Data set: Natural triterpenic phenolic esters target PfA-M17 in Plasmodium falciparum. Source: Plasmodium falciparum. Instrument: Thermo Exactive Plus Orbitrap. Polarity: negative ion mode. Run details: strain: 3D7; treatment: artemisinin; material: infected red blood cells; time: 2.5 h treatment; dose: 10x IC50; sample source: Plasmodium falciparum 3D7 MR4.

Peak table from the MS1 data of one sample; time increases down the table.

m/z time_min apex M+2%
442.015 13.96 6.0e5 -
194.926 13.97 1.2e6 -
192.022 13.97 8.4e5 -
232.045 13.98 9.2e5 -
174.113 13.99 4.3e5 -
158.118 14.00 3.9e6 -
218.139 14.00 3.7e6 -
115.040 14.00 8.0e5 -
174.972 14.00 5.2e5 -
270.975 14.00 9.7e5 -
174.932 14.00 3.9e5 -
196.922 14.00 3.7e5 -
194.926 14.01 3.6e6 -
348.972 14.01 5.8e5 -
268.227 14.01 4.7e5 -
448.886 14.02 2.6e6 -
111.008 14.02 1.8e6 -
154.998 14.02 1.4e6 -
145.086 14.02 9.3e5 -
401.337 14.02 6.3e5 -
320.977 14.02 5.6e5 -
174.892 14.03 5.4e5 -
624.849 14.03 4.3e5 -
366.982 14.04 9.0e5 -
176.960 14.05 2.6e6 -
156.074 14.05 1.1e6 -
173.077 14.05 3.8e5 -
302.232 14.06 3.9e6 -
145.086 14.06 2.1e6 -
141.055 14.06 1.8e6 -
203.055 14.06 6.8e5 -
275.016 14.07 4.8e5 -
141.055 14.09 1.8e6 -
202.107 14.09 7.6e5 -
174.973 14.09 4.7e5 -
174.959 14.10 2.1e6 -
347.170 14.10 1.1e6 -
403.830 14.10 7.2e5 -
406.243 14.10 5.1e5 -
131.071 14.14 3.9e6 -
210.149 14.14 7.4e5 -
350.931 14.14 4.3e5 -
208.060 14.14 3.9e5 -
246.170 14.15 8.8e5 -
200.128 14.15 8.6e5 -
129.092 14.15 4.2e5 -
174.939 14.15 4.1e5 -
176.935 14.16 7.2e5 -
131.071 14.17 3.9e6 -
175.096 14.17 2.1e6 -
260.149 14.17 1.6e6 -
156.066 14.17 4.2e5 -
205.034 14.18 1.6e6 -
344.279 14.18 1.4e6 -
200.985 14.19 4.6e5 -
166.974 14.20 4.0e6 -
342.938 14.20 1.2e6 -
288.217 14.20 1.2e6 -
264.941 14.20 7.5e5 -
340.990 14.20 4.0e5 -
298.068 14.20 4.2e6 -
338.987 14.20 1.0e6 -
334.956 14.20 5.2e5 -
474.032 14.21 7.4e5 -
285.217 14.21 4.4e5 -
345.238 14.22 8.0e5 -
232.118 14.22 5.9e5 -
129.019 14.22 3.7e5 -
272.222 14.24 1.3e6 -
290.196 14.24 8.0e5 -
256.191 14.24 3.9e5 -
230.175 14.25 1.7e6 -
240.159 14.25 1.7e6 -
341.243 14.25 1.1e6 -
227.175 14.25 8.2e5 -
299.233 14.25 6.5e5 -
344.243 14.25 6.4e5 -
200.165 14.25 5.9e5 -
315.227 14.25 5.3e5 -
359.254 14.25 5.1e5 -
276.197 14.25 4.7e5 -
369.274 14.25 4.6e5 -
332.243 14.25 4.5e5 -
289.212 14.25 4.5e5 -
342.227 14.25 4.3e5 -
178.123 14.25 3.9e5 -
161.081 14.26 3.5e6 -
304.175 14.26 3.0e6 -
268.191 14.26 2.0e6 -
328.248 14.26 9.1e5 -
415.316 14.26 5.2e5 -
357.274 14.26 5.1e5 -
345.274 14.26 5.0e5 -
145.014 14.26 5.0e5 -
343.259 14.26 4.7e5 -
187.123 14.26 4.5e5 -
228.196 14.27 1.9e6 -
256.959 14.27 7.2e5 -
244.191 14.27 6.3e5 -
332.207 14.27 5.1e5 -
601.984 14.28 1.5e6 -
261.133 14.28 6.2e5 -
163.039 14.28 5.6e5 -
219.086 14.28 4.9e5 -
235.118 14.28 4.7e5 -
245.138 14.30 4.0e5 -
270.206 14.30 3.9e5 -
141.016 14.31 3.3e6 -
196.938 14.31 2.4e6 -
143.071 14.31 2.2e6 -
372.901 14.31 1.9e6 -
169.047 14.31 1.3e6 -
237.160 14.31 3.9e5 -
548.864 14.32 1.1e6 -
303.082 14.34 4.9e5 -
156.074 14.36 3.7e6 -
203.092 14.36 6.3e5 -
319.175 14.36 4.5e5 -
291.180 14.36 4.1e5 -
157.086 14.37 3.5e6 -
378.248 14.37 9.0e5 -
212.128 14.38 6.8e5 -
215.175 14.38 4.3e5 -
182.988 14.39 2.5e6 -
156.102 14.40 3.6e6 -
331.175 14.41 5.3e5 -
217.002 14.41 3.8e5 -
182.988 14.42 3.7e6 -
384.238 14.43 1.1e6 -
339.066 14.43 9.3e5 -
329.159 14.43 7.5e5 -
217.088 14.43 7.3e5 -
314.196 14.43 5.9e5 -
400.232 14.43 5.7e5 -
388.233 14.44 2.3e6 -
237.073 14.44 5.5e5 -
174.952 14.45 1.4e6 -
511.409 14.45 1.1e6 -
251.175 14.45 4.7e5 -
158.081 14.47 5.9e5 -
163.039 14.48 6.5e5 -
211.097 14.48 6.2e5 -
112.985 14.49 6.8e5 -
303.082 14.50 4.9e5 -
202.144 14.50 3.9e5 -
228.159 14.51 3.0e6 -
391.308 14.51 2.9e6 33
355.331 14.51 2.8e6 3
305.044 14.51 2.0e6 -
329.280 14.51 1.1e6 -
243.009 14.51 7.2e5 -
443.384 14.52 1.1e6 -
157.050 14.52 5.7e5 -
292.175 14.54 1.4e6 -
270.128 14.54 7.5e5 -
229.163 14.54 4.0e5 -
233.102 14.55 2.6e6 -
268.131 14.55 2.2e6 -
157.105 14.55 6.1e5 -
155.074 14.55 5.4e5 -
219.086 14.55 4.7e5 -
300.180 14.56 7.2e5 -
256.227 14.56 6.2e5 -
320.206 14.56 5.6e5 -
174.959 14.57 9.7e5 -
196.975 14.58 5.5e5 -
298.201 14.58 5.4e5 -
156.945 14.59 4.1e6 -
172.097 14.59 3.0e6 -
284.149 14.60 3.8e5 -
154.087 14.61 3.9e5 -
316.248 14.61 3.8e5 -
129.055 14.63 3.1e6 -
208.133 14.63 3.0e6 -
244.154 14.63 2.1e6 -
127.076 14.63 2.0e6 -
280.131 14.63 1.1e6 -
258.206 14.63 6.6e5 -
174.959 14.63 6.5e5 -
217.071 14.64 2.2e6 -
228.123 14.64 4.3e5 -
422.086 14.65 1.3e6 -
302.160 14.65 5.5e5 -
205.071 14.66 4.1e5 -
401.337 14.68 1.0e6 -
216.123 14.68 4.3e5 -
174.952 14.70 7.6e5 -
303.082 14.70 4.4e5 -
275.149 14.71 5.1e5 -
174.960 14.72 6.3e5 -
354.191 14.72 5.0e5 -
350.196 14.73 6.3e5 -
187.060 14.74 8.7e5 -
242.139 14.76 7.3e5 -
284.222 14.77 9.7e5 -
299.233 14.78 8.4e5 -
335.210 14.79 6.2e5 35
170.118 14.80 1.3e6 -
355.259 14.81 3.7e6 -
224.055 14.82 5.3e5 -
359.254 14.83 1.9e6 -
230.139 14.83 1.3e6 -
198.113 14.83 1.1e6 -
344.223 14.83 5.0e5 -
187.097 14.84 2.9e6 -
143.107 14.84 6.7e5 -
159.046 14.84 3.7e5 -
305.044 14.85 3.8e6 4
143.071 14.85 2.9e6 -
226.995 14.85 6.3e5 -
300.217 14.85 4.4e5 -
341.038 14.85 3.8e5 -
343.097 14.86 8.3e5 -
515.441 14.86 3.8e5 -
241.105 14.86 1.0e6 -
392.264 14.87 2.5e6 -
203.109 14.87 1.1e6 -
327.197 14.87 6.9e5 -
459.342 14.87 6.8e5 -
221.119 14.87 6.6e5 -
404.264 14.87 5.2e5 -
333.191 14.88 9.7e5 -
358.222 14.88 6.0e5 -
225.160 14.88 4.8e5 -
357.047 14.88 4.4e5 -
315.180 14.90 1.7e6 -
242.212 14.90 1.1e6 -
159.047 14.90 6.1e5 -
317.215 14.90 4.9e5 -
384.238 14.91 1.7e6 -
388.233 14.91 6.2e5 -
224.128 14.91 4.6e5 -
186.076 14.91 4.2e5 -
317.195 14.92 6.7e5 -
316.211 14.93 2.4e6 -
386.253 14.93 2.0e6 -
258.133 14.93 4.9e5 -
264.136 14.94 2.9e6 33
165.018 14.94 2.5e6 -
139.076 14.94 8.0e5 -
390.248 14.94 5.0e5 -
226.144 14.95 2.2e6 -
286.165 14.95 1.2e6 17
219.103 14.95 3.7e5 -
214.180 14.97 3.0e6 -
159.105 14.97 7.8e5 -
174.952 15.00 4.9e5 -
204.123 15.01 4.2e5 -
121.029 15.02 2.6e6 -
144.102 15.02 5.2e5 -
303.191 15.03 2.7e6 -
243.170 15.03 6.2e5 -
174.953 15.04 6.8e5 -
156.945 15.05 2.9e6 -
345.274 15.07 2.7e6 2
258.206 15.07 1.1e6 -
331.259 15.07 4.7e5 -
191.019 15.07 3.1e6 -
402.248 15.07 1.5e6 -
333.191 15.07 5.9e5 -
285.254 15.07 3.9e5 -
247.118 15.08 7.9e5 -
406.243 15.08 7.0e5 -
347.170 15.09 2.0e6 -
372.201 15.09 4.1e5 -
143.071 15.10 2.7e6 20
225.112 15.10 2.5e6 -
319.175 15.10 1.1e6 -
371.026 15.10 4.0e5 -
173.084 15.11 6.1e5 -
291.180 15.11 4.2e5 -
188.092 15.12 2.6e6 -
320.061 15.12 1.9e6 -
191.019 15.13 3.2e6 -
170.082 15.13 3.0e6 -
168.102 15.15 4.6e5 -
188.092 15.16 3.6e6 -
156.945 15.16 3.1e6 -
214.180 15.16 2.6e6 -
217.071 15.17 2.0e6 -
287.196 15.18 6.8e5 -
201.076 15.18 4.0e5 -
214.180 15.19 2.7e6 -
300.180 15.19 6.7e5 -
142.087 15.19 6.5e5 -
217.071 15.20 3.9e6 1
176.100 15.20 1.1e6 -
288.180 15.21 4.0e6 -
304.552 15.21 9.4e5 -
142.123 15.22 1.3e6 -
202.108 15.22 1.3e6 -
189.076 15.22 9.9e5 -
610.110 15.22 9.0e5 9
128.108 15.22 5.9e5 -
246.170 15.23 2.0e6 -
172.097 15.23 1.8e6 -
256.227 15.23 8.5e5 -
159.066 15.24 3.0e6 -
284.222 15.25 3.1e6 -
270.206 15.26 6.0e5 -
137.024 15.28 2.8e6 -
302.232 15.28 8.4e5 5
250.120 15.28 4.2e5 34
579.025 15.29 4.1e5 -
274.165 15.30 3.9e6 -
300.217 15.30 1.0e6 -
137.024 15.31 3.7e6 -
402.009 15.31 5.9e5 -
169.086 15.31 5.2e5 -
657.939 15.32 7.5e5 -
279.147 15.32 4.3e5 31
328.248 15.33 3.8e6 -
171.066 15.33 1.4e6 -
226.144 15.34 3.3e6 -
465.980 15.34 1.1e6 -
203.092 15.34 5.2e5 -
304.195 15.34 3.9e5 -
286.165 15.35 1.9e6 -
290.160 15.35 1.2e6 -
266.115 15.35 7.3e5 36
182.118 15.35 6.9e5 -
230.139 15.35 6.6e5 -
375.248 15.35 5.5e5 -
137.060 15.35 4.5e5 -
262.120 15.35 4.3e5 -
226.144 15.37 3.8e6 -
406.279 15.37 4.4e5 -
306.191 15.38 2.9e6 -
334.222 15.38 4.3e5 -
284.144 15.39 2.8e6 -
158.118 15.40 2.1e6 -
390.248 15.40 1.8e6 -
200.128 15.40 5.6e5 -
442.015 15.41 9.2e5 -
162.982 15.41 6.8e5 -
185.081 15.43 3.0e6 -
420.259 15.43 9.1e5 -
787.939 15.43 4.5e5 -
748.917 15.44 1.8e6 5
491.332 15.44 6.0e5 -
432.258 15.44 5.2e5 -
241.319 15.44 4.8e5 -
706.872 15.44 3.7e5 -
402.993 15.45 2.0e6 -
658.923 15.45 8.3e5 -
175.060 15.45 5.2e5 -
264.958 15.47 1.8e6 -
300.180 15.47 7.2e5 -
246.176 15.47 4.6e5 -
173.081 15.48 3.3e6 -
286.933 15.48 1.0e6 -
288.180 15.49 4.3e6 -
208.133 15.49 6.1e5 -
302.196 15.49 4.4e5 -
289.164 15.50 2.1e6 -
141.091 15.50 8.9e5 -
135.045 15.50 5.4e5 -
184.097 15.50 4.7e5 -
214.144 15.51 2.0e6 -
186.113 15.51 1.8e6 -
400.943 15.51 7.7e5 -
229.143 15.51 6.9e5 -
258.170 15.51 4.8e5 -
771.944 15.54 1.2e6 -
506.002 15.54 7.6e5 -
426.020 15.56 3.4e6 2
480.980 15.59 3.8e6 3
527.968 15.59 1.6e6 4
703.931 15.60 4.9e5 5
288.144 15.61 4.0e5 -
286.237 15.62 3.8e6 1
357.274 15.63 5.0e5 -
285.253 15.66 4.2e5 -
489.992 15.67 1.7e6 3
404.264 15.68 2.1e6 2
411.394 15.68 6.6e5 -
345.238 15.69 1.4e6 2
283.238 15.69 4.3e5 -
298.237 15.70 2.6e6 2
545.415 15.71 4.9e5 -
256.227 15.73 2.1e6 1
300.253 15.74 1.0e6 -
368.183 15.80 4.0e5 32
332.207 15.81 4.9e5 -
272.222 15.85 1.3e6 -
401.337 15.85 6.4e5 3
355.332 15.85 6.0e5 -
300.180 15.85 5.0e5 -
415.353 15.86 2.1e6 3
391.308 15.86 8.7e5 32
270.206 15.90 1.4e6 -
286.165 15.94 4.9e5 -
356.207 15.95 7.0e5 -
296.185 15.96 6.0e5 -
268.227 15.98 9.2e5 -
300.217 15.98 5.8e5 -
254.212 15.99 7.3e5 -
302.196 16.01 4.5e5 -
304.175 16.01 4.1e5 -
274.165 16.02 1.9e6 -
